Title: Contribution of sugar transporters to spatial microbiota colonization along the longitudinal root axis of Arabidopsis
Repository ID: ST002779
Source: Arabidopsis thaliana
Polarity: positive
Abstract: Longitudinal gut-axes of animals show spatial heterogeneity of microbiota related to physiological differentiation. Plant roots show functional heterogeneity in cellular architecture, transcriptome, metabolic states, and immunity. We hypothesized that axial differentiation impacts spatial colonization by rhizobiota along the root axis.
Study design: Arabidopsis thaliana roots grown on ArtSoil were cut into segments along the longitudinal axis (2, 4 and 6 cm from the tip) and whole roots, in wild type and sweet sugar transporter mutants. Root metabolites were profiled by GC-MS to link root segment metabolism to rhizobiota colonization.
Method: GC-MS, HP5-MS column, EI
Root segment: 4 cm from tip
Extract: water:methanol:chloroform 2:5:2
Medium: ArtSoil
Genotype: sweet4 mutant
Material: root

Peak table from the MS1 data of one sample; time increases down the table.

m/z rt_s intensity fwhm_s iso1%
201.1 872 3.7e3 2 -
202.0 872 3.0e3 2 -
216.1 872 2.3e3 2 -
262.1 872 2.2e3 2 -
336.1 872 2.0e3 2 -
114.0 872 2.0e3 3 -
244.0 872 2.0e3 2 -
203.1 872 1.9e3 2 -
256.0 872 1.8e3 2 -
174.0 872 1.7e3 3 -
288.0 872 1.5e3 3 -
330.1 872 1.4e3 2 -
335.1 872 5.0e3 2 -
291.1 872 3.3e3 2 -
163.0 872 2.3e3 2 21
334.1 872 2.0e3 2 -
116.0 872 1.8e3 3 -
177.0 872 1.3e3 2 -
292.1 875 1.0e4 2 34
247.1 875 8.1e3 2 24
301.1 875 1.7e3 2 -
129.0 875 7.9e3 3 -
220.1 875 4.6e3 2 -
365.2 875 4.4e3 3 33
271.0 875 1.9e3 2 -
305.1 875 8.3e3 2 -
159.1 875 4.7e3 2 -
229.0 875 3.7e3 2 -
306.1 875 3.4e3 2 -
221.0 875 3.3e3 4 -
435.2 875 2.4e3 2 -
345.1 875 2.1e3 2 32
169.0 875 1.4e3 2 -
233.0 875 1.3e3 2 -
133.0 876 1.2e4 3 -
117.0 876 9.5e3 3 -
157.0 876 7.3e3 2 -
359.1 876 3.4e3 2 38
85.0 876 2.8e3 3 -
163.0 876 2.2e3 3 -
